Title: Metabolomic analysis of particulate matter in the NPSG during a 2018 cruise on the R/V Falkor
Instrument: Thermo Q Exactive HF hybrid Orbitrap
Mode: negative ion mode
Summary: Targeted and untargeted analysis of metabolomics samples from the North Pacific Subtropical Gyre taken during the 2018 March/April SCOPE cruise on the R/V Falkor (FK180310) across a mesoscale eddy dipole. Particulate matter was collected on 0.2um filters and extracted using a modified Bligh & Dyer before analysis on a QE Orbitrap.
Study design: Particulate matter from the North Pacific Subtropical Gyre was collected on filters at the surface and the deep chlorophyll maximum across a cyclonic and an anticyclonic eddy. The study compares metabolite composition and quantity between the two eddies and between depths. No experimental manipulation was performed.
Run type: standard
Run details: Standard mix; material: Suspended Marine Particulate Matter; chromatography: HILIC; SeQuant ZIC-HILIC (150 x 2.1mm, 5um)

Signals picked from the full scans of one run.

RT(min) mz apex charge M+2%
20.65 120.056 1.1e6 - -
20.65 107.024 1.1e6 - -
20.65 157.051 9.0e5 - -
20.65 108.019 8.3e5 - -
20.65 65.997 8.2e5 - -
20.65 124.051 8.1e5 - -
20.76 60.983 1.0e6 - -
20.91 132.983 1.8e6 - -
21.07 60.983 9.7e5 - -
21.07 65.013 8.9e5 - -
21.17 60.983 1.0e6 - -
21.27 109.040 2.9e6 - -
21.33 60.983 1.1e6 - -
21.37 61.017 8.0e5 - -
21.39 61.001 1.1e6 - -
21.42 76.990 1.1e6 - -
21.45 132.983 1.8e6 - -
21.46 60.983 7.7e5 - -
21.53 106.040 5.9e7 1 2
21.53 83.024 3.4e7 1 -
21.53 109.040 2.3e7 1 -
21.53 68.013 1.8e7 - -
21.53 91.029 1.5e7 1 -
21.53 65.013 1.4e7 - -
21.53 92.024 1.1e7 - -
21.53 66.009 1.1e7 - -
21.53 93.008 1.1e7 - -
21.53 145.051 1.0e7 - -
21.53 136.051 9.9e6 - -
21.53 148.051 9.8e6 - -
21.53 107.024 9.7e6 1 -
21.53 90.009 9.3e6 - -
21.53 65.997 8.7e6 - -
21.53 95.024 8.6e6 - -
21.53 98.024 7.6e6 - -
21.53 82.029 6.8e6 - -
21.53 105.045 6.7e6 - -
21.53 121.040 6.5e6 - -
21.53 132.056 6.5e6 - -
21.53 119.024 6.5e6 - -
21.53 163.062 6.1e6 - -
21.53 111.019 6.1e6 - -
21.53 108.019 6.0e6 - -
21.53 118.040 5.9e6 - -
21.53 120.056 5.8e6 - -
21.53 124.051 5.7e6 - -
21.53 86.024 4.9e6 - -
21.53 130.040 4.8e6 1 -
21.53 99.019 4.8e6 - -
21.53 96.008 4.7e6 - -
21.53 175.062 4.7e6 - -
21.53 164.046 4.5e6 - -
21.53 97.040 4.4e6 - -
21.53 81.045 4.4e6 - -
21.53 94.004 4.4e6 - -
21.53 121.051 4.2e6 - -
21.53 149.046 4.2e6 - -
21.53 123.019 4.1e6 - -
21.53 123.055 4.1e6 - -
21.53 150.030 4.1e6 - -
21.53 152.046 4.0e6 - -
21.53 133.051 4.0e6 - -
21.53 150.066 3.9e6 - -
21.53 160.051 3.9e6 - -
21.53 120.019 3.8e6 - -
21.53 117.020 3.7e6 - -
21.53 133.040 3.7e6 - -
21.53 161.046 3.7e6 - -
21.53 82.040 3.6e6 - -
21.53 69.008 3.5e6 - -
21.53 162.067 3.4e6 - -
21.53 138.030 3.4e6 - -
21.53 116.024 3.4e6 - -
21.53 173.046 3.3e6 - -
21.53 157.051 3.3e6 - -
21.53 140.046 3.2e6 - -
21.53 166.062 3.1e6 - -
21.53 187.062 3.1e6 - -
21.53 178.062 3.0e6 - -
21.53 111.055 2.9e6 - -
21.53 191.057 2.8e6 - -
21.53 189.078 2.7e6 - -
21.53 89.013 2.7e6 - -
21.53 177.078 2.7e6 - -
21.53 135.019 2.7e6 - -
21.53 139.050 2.7e6 - -
21.53 147.067 2.6e6 - -
21.53 159.067 2.6e6 - -
21.53 94.029 2.6e6 - -
21.53 176.046 2.6e6 - -
21.53 202.073 2.5e6 - -
21.53 138.066 2.5e6 - -
21.53 110.024 2.3e6 - -
21.53 135.055 2.3e6 - -
21.53 171.067 2.3e6 - -
21.53 135.030 2.3e6 - -
21.53 179.057 2.3e6 - -
21.53 67.029 2.2e6 - -
21.53 205.073 2.2e6 - -
21.53 75.008 2.2e6 - -
21.53 114.019 2.1e6 - -
21.53 159.030 2.1e6 - -
21.53 132.019 2.1e6 - -
21.53 193.073 2.0e6 - -
21.53 126.030 2.0e6 - -
21.53 154.061 1.9e6 - -
21.53 188.057 1.8e6 - -
21.53 127.050 1.8e6 - -
21.53 97.003 1.8e6 - -
21.53 203.057 1.8e6 - -
21.53 137.046 1.7e6 - -
21.53 201.078 1.7e6 - -
21.53 144.056 1.7e6 - -
21.53 108.056 1.6e6 - -
21.53 104.024 1.5e6 - -
21.53 168.041 1.5e6 - -
21.53 151.062 1.5e6 - -
21.53 141.030 1.5e6 - -
21.53 232.084 1.5e6 - -
21.53 186.078 1.4e6 - -
21.53 96.056 1.4e6 - -
21.53 190.073 1.4e6 - -
21.53 153.030 1.4e6 - -
21.53 124.014 1.4e6 - -
21.53 112.039 1.4e6 - -
21.53 180.041 1.3e6 - -
21.53 165.041 1.3e6 - -
21.53 158.046 1.3e6 - -
21.53 84.008 1.2e6 - -
21.53 126.019 1.2e6 - -
21.53 174.067 1.2e6 - -
21.53 199.062 1.2e6 - -
21.53 200.057 1.2e6 - -
21.53 160.062 1.1e6 - -
21.53 121.027 1.1e6 - -
21.53 84.019 1.1e6 - -
21.53 155.045 1.1e6 - -
21.53 228.089 1.1e6 - -
21.53 180.077 1.0e6 - -
21.53 100.039 1.0e6 - -
21.53 194.057 1.0e6 - -
21.53 167.046 1.0e6 - -
21.53 184.062 9.7e5 - -
21.53 134.071 9.6e5 - -
21.53 94.040 9.6e5 - -
21.53 204.089 9.4e5 - -
21.53 115.014 9.3e5 - -
21.53 129.030 9.2e5 - -
21.53 142.040 9.2e5 - -
21.53 127.014 9.0e5 - -
21.53 164.082 9.0e5 - -
21.53 191.094 8.6e5 - -
21.53 76.003 8.4e5 - -
21.53 219.089 8.3e5 - -
21.53 168.077 8.0e5 - -
21.54 85.003 1.7e6 - -
